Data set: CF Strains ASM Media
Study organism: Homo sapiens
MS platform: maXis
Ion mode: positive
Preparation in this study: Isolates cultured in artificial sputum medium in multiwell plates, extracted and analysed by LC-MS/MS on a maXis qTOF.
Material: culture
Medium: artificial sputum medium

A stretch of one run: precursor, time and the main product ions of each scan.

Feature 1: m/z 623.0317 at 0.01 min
weak: 455.987; 413.977; 393.972; 351.961; 415.973; 331.954; 541.011; 289.944; 125.991; 457.983; 391.974; 352.948; 349.964; 288.934; 395.966; 416.970; 478.987; 309.951; 353.953; 373.966; 336.944; 411.985; 354.937
medium: 477.989; 475.992; 558.016
strong: 540.006; 623.033

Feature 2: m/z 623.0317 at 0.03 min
weak: 415.975; 455.988; 413.977; 541.012; 353.954; 331.954; 289.944; 602.026; 290.928; 351.962; 416.961; 457.984; 291.938; 287.946; 371.966; 269.935; 288.929; 395.967; 391.974; 309.952; 373.963; 292.918
medium: 477.991; 558.019; 475.994; 393.972
strong: 623.033; 540.006

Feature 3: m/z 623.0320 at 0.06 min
weak: 415.973; 331.953; 351.958; 457.983; 289.942; 247.931; 373.965; 541.009; 559.026; 248.978; 353.957; 329.965; 478.994; 290.923
medium: 477.990; 558.018; 475.995; 393.973; 455.988; 413.976
strong: 623.033; 540.007

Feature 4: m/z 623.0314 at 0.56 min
weak: 393.974; 331.955; 541.008; 289.945; 351.960; 353.952; 478.994; 457.988; 373.962; 206.968; 186.965; 395.966; 333.950; 270.003; 125.990; 476.995; 309.967; 247.930; 329.957; 559.023
medium: 558.016; 477.989; 475.994; 413.979; 455.991; 415.978
strong: 623.033; 540.006

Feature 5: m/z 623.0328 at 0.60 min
weak: 331.951; 415.974; 559.018; 413.977; 395.966; 351.963; 391.975; 248.981; 333.949; 287.948; 289.942; 495.990; 125.991; 349.976; 168.006; 226.021; 560.024; 353.964; 416.962; 494.005
medium: 558.017; 477.991; 393.973; 455.987; 541.015; 475.995
strong: 540.006; 623.032

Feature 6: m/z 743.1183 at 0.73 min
weak: 106.074; 318.118; 168.068; 100.032; 242.107; 311.118; 614.586; 274.097
medium: 122.099; 105.070; 623.027
strong: 622.029

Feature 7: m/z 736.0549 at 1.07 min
weak: 553.627; 194.934; 555.762; 585.918; 540.793; 115.036; 672.931; 644.136; 393.964; 433.496; 666.362; 639.951; 715.826; 661.869; 356.914; 478.007; 522.951; 606.032; 511.824; 579.923; 603.036; 513.854; 518.750; 648.447; 664.767; 477.808
medium: 645.016
strong: 644.012

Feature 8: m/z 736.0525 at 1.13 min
weak: 645.000; 644.102; 484.934; 622.031; 734.044; 280.832; 512.827; 733.355; 643.299; 646.021; 539.998; 227.020; 466.942; 464.788; 505.945
medium: 115.041
strong: 644.011

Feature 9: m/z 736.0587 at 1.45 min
weak: 618.921; 622.020; 405.253; 326.892; 420.899; 242.986; 314.927; 645.062; 413.825; 551.926; 644.108; 643.531; 132.992; 518.963; 549.807; 564.985; 130.999; 584.648; 651.833; 472.789; 646.020; 645.013; 695.711; 434.751; 583.807; 495.028
medium: 115.036
strong: 644.010

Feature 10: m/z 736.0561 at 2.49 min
weak: 115.036; 541.191; 113.104; 643.758; 646.028; 377.022; 560.515; 653.763; 491.033; 544.864; 623.737; 575.909; 648.164; 594.747; 621.768; 438.835; 455.832; 640.157; 522.783; 586.948; 622.028; 476.926; 643.920; 546.889; 599.843; 650.291
medium: 645.009
strong: 644.006

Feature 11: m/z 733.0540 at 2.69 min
weak: 130.999; 618.224; 604.638; 258.110; 507.919; 205.025; 592.964; 397.040; 115.038; 569.236; 634.056; 533.161; 653.148; 187.104; 522.947; 644.157; 116.031; 600.924; 638.599; 568.985; 534.061; 689.043; 568.951; 601.533; 645.010; 242.110; 329.362
strong: 644.010

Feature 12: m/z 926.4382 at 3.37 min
weak: 644.005; 462.045; 678.397; 923.163; 760.501; 924.189; 403.993; 80.949; 209.961; 302.131; 620.014; 708.330; 734.380; 341.180; 561.253; 642.311; 697.694; 551.202; 613.246; 552.070; 314.215; 726.326; 364.006; 749.359; 416.259
medium: 924.018
strong: 922.011; 923.009

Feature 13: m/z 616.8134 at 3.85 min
medium: 400.027; 233.089; 358.237; 360.200; 450.344; 565.201; 334.170; 262.055; 469.923; 189.086; 359.005; 319.181; 205.096; 258.144; 106.050; 428.930; 265.112; 279.165; 390.126; 499.922; 187.109; 249.135
strong: 143.117; 242.148; 136.073; 341.224; 159.093; 86.100

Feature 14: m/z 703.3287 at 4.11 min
weak: 458.250; 700.368; 136.077; 282.794; 360.170; 217.080; 389.196; 601.216; 165.073; 199.071; 611.982; 665.310; 477.190; 176.090; 590.058; 655.787; 423.080; 506.759; 182.086; 413.336; 564.167; 86.096; 377.150
medium: 560.256; 645.007; 345.141; 106.030
strong: 644.012

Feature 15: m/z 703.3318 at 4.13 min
weak: 421.229; 136.081; 301.119; 624.014; 249.113; 342.234; 504.908; 155.082; 345.212; 666.238; 489.233; 502.276; 320.120; 200.107; 383.308; 377.211; 698.319; 506.235; 531.362; 658.834; 699.459; 259.158; 303.092; 447.169; 470.186; 579.224
medium: 645.016
strong: 644.012

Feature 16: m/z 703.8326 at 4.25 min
weak: 430.992; 504.189; 462.220; 187.142; 519.914; 342.132; 431.252; 643.244; 151.061; 173.140; 391.152; 641.687; 426.320; 648.401; 345.145; 444.290; 630.931; 223.111; 473.710; 481.922; 263.099; 351.102; 543.241; 606.301; 640.831
medium: 645.010; 136.076
strong: 644.011

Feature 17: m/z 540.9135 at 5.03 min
weak: 154.074; 182.070; 381.077; 154.005; 269.180; 234.927; 395.480; 202.977; 275.221; 216.121; 200.953; 184.957
medium: 210.068; 540.912; 380.040; 211.068; 353.951; 382.031; 378.030; 152.998; 202.952; 355.952; 444.927; 538.912
strong: 381.031; 379.033; 352.949; 354.946

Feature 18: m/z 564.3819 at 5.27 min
medium: 212.089; 561.028; 368.999; 314.984; 265.190; 128.950; 552.323; 209.078; 363.020; 158.077; 284.123; 339.120; 393.191; 460.845; 562.644; 167.020; 182.035; 324.886; 473.961; 449.151; 463.148; 521.766; 222.876; 314.208; 417.229; 117.995
strong: 564.382; 123.042

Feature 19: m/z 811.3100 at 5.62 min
weak: 425.196; 667.948; 301.078; 723.980; 151.002; 797.005; 427.248; 388.369; 391.053; 192.976; 410.166; 428.158; 555.040; 329.961; 427.491; 347.406; 248.301; 285.065; 428.126; 589.039; 772.084; 463.332; 442.285; 778.182; 409.131
medium: 426.144; 427.142
strong: 425.136

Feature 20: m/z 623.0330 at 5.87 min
weak: 541.012; 413.977; 455.989; 125.991; 415.973; 267.941; 478.988; 351.961; 372.964; 457.985; 352.940; 539.285; 204.969; 309.947; 371.980; 99.996; 247.932; 373.968; 396.950; 336.952; 391.977
medium: 558.021; 477.988; 393.973; 475.992; 331.955
strong: 540.006; 623.031

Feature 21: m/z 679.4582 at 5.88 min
weak: 223.102; 440.135; 244.125; 343.184; 102.058; 134.999; 339.255; 245.191; 555.055; 413.292; 622.036; 177.115; 313.194; 438.219; 507.973; 522.947; 216.124; 419.144; 521.089; 620.861; 497.973; 284.898; 312.878; 437.196; 494.298
medium: 554.100; 463.059
strong: 679.466

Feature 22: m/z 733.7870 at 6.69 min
weak: 549.491; 645.033; 527.233; 115.034; 341.015; 175.131; 185.076; 644.222; 459.255; 344.169; 568.923; 603.304; 725.415; 585.302; 377.034; 472.971; 644.157; 371.148; 362.861; 693.050; 643.925; 419.050; 572.632; 225.030; 184.028
medium: 184.070; 592.523
strong: 644.013

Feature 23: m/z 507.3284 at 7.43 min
weak: 275.273; 502.896; 138.051; 121.098; 227.095; 135.117; 242.283; 461.256; 220.137; 136.052; 343.048; 329.214; 140.074; 505.328; 202.887; 213.147; 263.180; 342.878; 421.214; 289.942; 406.214; 341.301; 403.194; 405.189; 123.115; 201.127; 244.274
strong: 507.328

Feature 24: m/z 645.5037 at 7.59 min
weak: 323.254; 349.332; 97.949; 266.184; 133.089; 479.177; 239.242; 254.174; 348.299; 463.221; 344.138; 242.280; 195.097; 343.232; 459.200; 316.146; 359.409; 556.254; 365.220; 490.936; 317.887; 579.411; 343.125; 445.368; 357.189
medium: 346.242; 347.251
strong: 345.238

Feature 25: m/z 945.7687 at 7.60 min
weak: 644.011; 341.205; 204.089; 344.393; 347.239; 640.383; 641.508; 643.469; 944.003; 241.810; 645.508; 311.161; 866.484; 218.077; 510.327; 642.483; 215.869
medium: 346.242; 323.255
strong: 345.237

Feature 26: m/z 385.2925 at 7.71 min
weak: 119.103; 338.340; 300.292; 190.123; 284.264; 184.997; 300.320; 210.855; 273.186; 331.219; 311.308; 368.349; 310.001; 125.965; 365.323; 124.999; 348.284; 113.131; 343.239; 330.272
medium: 324.326
strong: 385.293

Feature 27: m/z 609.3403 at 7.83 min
weak: 469.379; 140.965; 169.037; 359.235; 349.294; 104.105; 321.238; 440.915; 261.143; 269.150; 222.897; 184.076; 343.210; 393.392; 425.397; 95.086; 329.124; 606.369; 313.092; 441.211; 296.337; 485.884; 264.264; 313.271; 605.537
medium: 311.255; 467.384
strong: 609.340

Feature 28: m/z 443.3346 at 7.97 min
weak: 164.984; 183.139; 193.087; 203.173; 252.971; 352.299; 369.331; 413.336; 124.934; 240.264; 255.084; 85.881; 109.071; 441.316; 342.279; 181.087; 228.932; 324.904; 345.190; 123.116; 399.249; 149.130; 237.995; 310.267; 321.117; 296.190; 356.850
strong: 443.334

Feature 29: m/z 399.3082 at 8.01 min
weak: 130.079; 98.987; 296.303; 343.206; 146.020; 95.081; 385.078; 184.078; 265.941; 96.078; 366.399; 185.079; 264.271; 340.997; 135.115; 115.958; 124.997; 381.323; 343.239; 349.336; 287.952; 278.084; 397.313; 381.354; 133.098; 293.225; 353.965
strong: 399.309

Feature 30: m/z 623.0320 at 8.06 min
weak: 393.971; 331.954; 287.947; 541.007; 125.993; 349.964; 329.955; 542.010; 416.948; 353.958; 290.931; 307.960; 204.972; 352.946; 394.967; 291.938; 373.960; 332.936; 269.934; 457.978; 478.968
medium: 558.014; 477.991; 455.984; 475.996; 413.975
strong: 540.007; 623.031

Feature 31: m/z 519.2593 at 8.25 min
weak: 514.507; 240.113; 307.117; 364.172; 136.969; 333.393; 517.655; 253.107; 347.261; 140.901; 333.328; 315.986; 123.119; 244.118; 263.161; 451.154; 357.147; 252.166; 364.222; 512.701; 275.953
strong: 519.260

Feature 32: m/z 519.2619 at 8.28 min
weak: 361.347; 285.153; 504.332; 144.066; 269.180; 226.144; 149.023; 353.289; 251.046; 502.990; 407.172; 473.347; 227.051; 517.366; 446.136; 502.401; 320.711; 184.071; 516.359; 251.090; 279.096; 209.098; 313.307; 441.308; 411.318; 452.426; 363.173
strong: 519.265

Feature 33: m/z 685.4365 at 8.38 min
weak: 685.442; 356.276
medium: 354.268
strong: 353.267

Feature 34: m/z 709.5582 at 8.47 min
weak: 635.383; 380.331; 109.098; 117.068; 506.388; 379.338; 384.197; 612.321; 256.092; 277.173; 524.466; 137.897; 265.270; 465.345; 185.100; 354.156; 381.280; 567.520; 181.108; 566.554; 238.164; 347.398
medium: 380.281; 354.269; 381.289
strong: 379.284; 353.267; 184.074

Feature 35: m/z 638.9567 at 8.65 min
weak: 234.184; 525.171; 620.600; 239.051; 117.091; 87.042; 252.271; 602.585; 325.262; 135.061; 177.123; 196.915; 576.420; 154.089; 186.124; 215.140; 235.170; 233.178; 120.998; 526.248; 299.277; 415.246
medium: 264.275; 603.587; 619.193
strong: 637.306; 581.242; 582.243

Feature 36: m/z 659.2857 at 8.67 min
weak: 526.170; 186.135; 639.314; 168.062; 445.271; 341.310; 439.189; 527.183; 399.217; 551.318; 336.179; 395.180; 583.240; 561.785; 265.264; 305.235; 123.086; 144.073; 582.050; 297.101; 299.060; 392.174; 409.160; 514.309; 517.280; 524.885
medium: 495.265
strong: 659.286

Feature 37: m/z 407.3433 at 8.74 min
weak: 125.003; 264.269; 405.349; 121.968; 185.073; 265.272; 98.979; 109.100; 117.068; 322.308; 252.062; 187.110; 111.035; 227.962; 262.255; 149.031; 323.233; 184.144; 331.259; 331.342; 237.870; 252.169; 195.096; 234.875; 186.078
medium: 184.074; 182.086
strong: 407.341

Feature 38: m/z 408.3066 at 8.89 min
weak: 147.108
medium: 250.178; 361.156; 215.052; 98.983; 266.275; 86.098; 105.074; 337.295; 185.076; 92.058; 124.998; 182.085; 265.267; 330.015; 95.071; 100.078; 199.024; 207.068; 209.104; 172.913; 186.078; 263.993; 216.925; 233.226; 325.054
strong: 264.268; 184.074

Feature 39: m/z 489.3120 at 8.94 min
weak: 487.371; 174.013; 367.271; 192.058; 123.046; 131.065; 210.071; 288.155; 278.151; 298.140; 315.150; 165.056; 202.047; 251.053; 363.172; 394.189; 303.081; 299.154; 319.218; 361.156; 360.189; 457.323; 450.378; 263.809; 351.062; 403.327; 419.238
strong: 489.309

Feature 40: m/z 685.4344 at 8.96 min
weak: 301.207; 250.177; 496.265; 223.096; 165.091; 242.289; 243.290; 682.224; 227.239; 371.167; 123.121; 512.247; 398.237; 464.163; 137.125; 168.976; 665.454; 487.288; 236.165; 353.281; 220.163; 305.138; 298.284; 279.236; 319.225; 157.119; 644.258
strong: 685.435

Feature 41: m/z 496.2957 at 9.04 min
weak: 227.146; 446.241; 184.079; 181.068; 101.059; 188.038; 261.140; 87.042; 195.078; 111.113; 282.100; 493.243; 121.068; 477.830; 213.185; 358.923; 138.063; 434.353; 340.358; 399.432; 256.258; 283.266; 367.279; 217.048; 435.195; 453.391
medium: 140.070
strong: 496.293

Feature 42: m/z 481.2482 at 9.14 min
weak: 81.069; 213.124; 283.280; 83.026; 255.285; 313.283; 479.504; 121.968; 260.196; 97.062; 305.090; 172.083; 187.055; 326.286; 167.079; 250.895; 425.394; 479.372; 253.057; 349.142; 103.073; 443.214; 461.267; 182.049; 284.043
medium: 275.081; 425.185
strong: 481.246

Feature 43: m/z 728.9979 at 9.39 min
weak: 186.121; 686.435; 685.441; 726.508; 589.508; 725.497; 168.968; 203.126; 727.437; 215.149; 268.072; 117.091; 50.058; 233.167; 244.159; 684.147; 292.225; 377.250; 456.278; 557.230; 717.343; 588.543; 591.512; 103.880; 317.243; 429.302; 458.370
strong: 184.073

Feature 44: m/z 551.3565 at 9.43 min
weak: 250.246; 139.077; 296.296; 297.255; 431.367; 345.316; 378.189; 430.274; 149.063; 253.269; 405.317; 222.082; 439.225
medium: 551.361; 282.276; 491.331; 265.273; 167.069; 185.083; 549.352; 379.206; 411.382; 278.284; 264.316; 388.894; 283.276; 216.063
strong: 264.269

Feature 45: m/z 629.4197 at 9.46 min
medium: 401.213; 570.380; 223.063; 572.380
strong: 364.215; 308.156; 203.130; 627.425; 629.420; 205.113; 215.166; 282.170; 415.193; 609.595; 175.134; 179.033; 255.180; 261.178; 216.150; 262.146; 626.381; 103.144; 145.086; 627.337; 333.205; 627.482; 294.012; 389.220

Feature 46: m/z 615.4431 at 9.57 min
weak: 177.076; 205.144; 110.107; 270.202; 283.273; 185.855; 613.651; 227.203; 398.225; 495.307; 588.630; 376.259; 513.859; 166.084; 172.960; 136.059; 187.123; 267.136; 402.261; 543.269; 257.133; 325.237
medium: 311.289; 613.350; 184.071; 499.478; 151.078
strong: 615.446

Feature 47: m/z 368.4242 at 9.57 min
weak: 184.074; 96.086; 282.273; 109.102; 264.313; 171.140; 350.235; 175.067; 184.120; 268.261; 69.006; 125.112; 264.271; 190.170; 230.137; 283.263; 256.264; 343.169; 357.700; 279.249; 265.267; 106.065; 112.121; 191.180; 350.328; 267.090
medium: 324.326
strong: 368.426

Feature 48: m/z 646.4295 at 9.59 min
weak: 431.301; 87.047; 221.085; 223.100; 475.281; 534.306; 644.406; 132.123; 275.201; 425.131; 379.253; 597.537; 474.355; 535.304; 216.100; 135.075; 310.828; 521.321; 560.378; 477.304; 151.042; 96.080
medium: 586.412; 234.150; 280.155; 474.283; 264.264
strong: 646.427

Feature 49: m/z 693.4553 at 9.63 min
weak: 691.435; 97.103; 439.221; 437.210; 690.524; 409.262; 117.091; 483.379; 184.074; 212.095; 362.214; 336.212; 354.247; 506.358; 193.084; 102.100; 438.256; 125.094; 189.105; 97.064; 484.380; 537.290; 552.497; 249.109; 305.211
medium: 691.507; 505.347
strong: 693.455

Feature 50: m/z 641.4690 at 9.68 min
weak: 252.275; 461.328; 87.055; 251.122; 414.663; 299.174; 365.179; 229.140; 139.076
medium: 216.140; 477.316; 234.150; 298.167; 264.267; 478.319; 244.136; 278.136; 133.064; 639.405; 639.516; 586.403; 314.751; 235.137; 410.297; 410.254; 340.170; 639.447
strong: 280.156

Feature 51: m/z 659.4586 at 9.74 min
weak: 334.129; 354.210; 417.271; 124.086; 577.447; 224.154; 381.271; 358.076; 600.444; 144.061; 155.104; 518.289; 529.321; 602.445; 419.253; 247.112; 165.124; 331.186; 409.337; 140.050; 202.036; 351.158; 487.353; 657.659
medium: 599.442; 547.333; 465.328
strong: 659.460
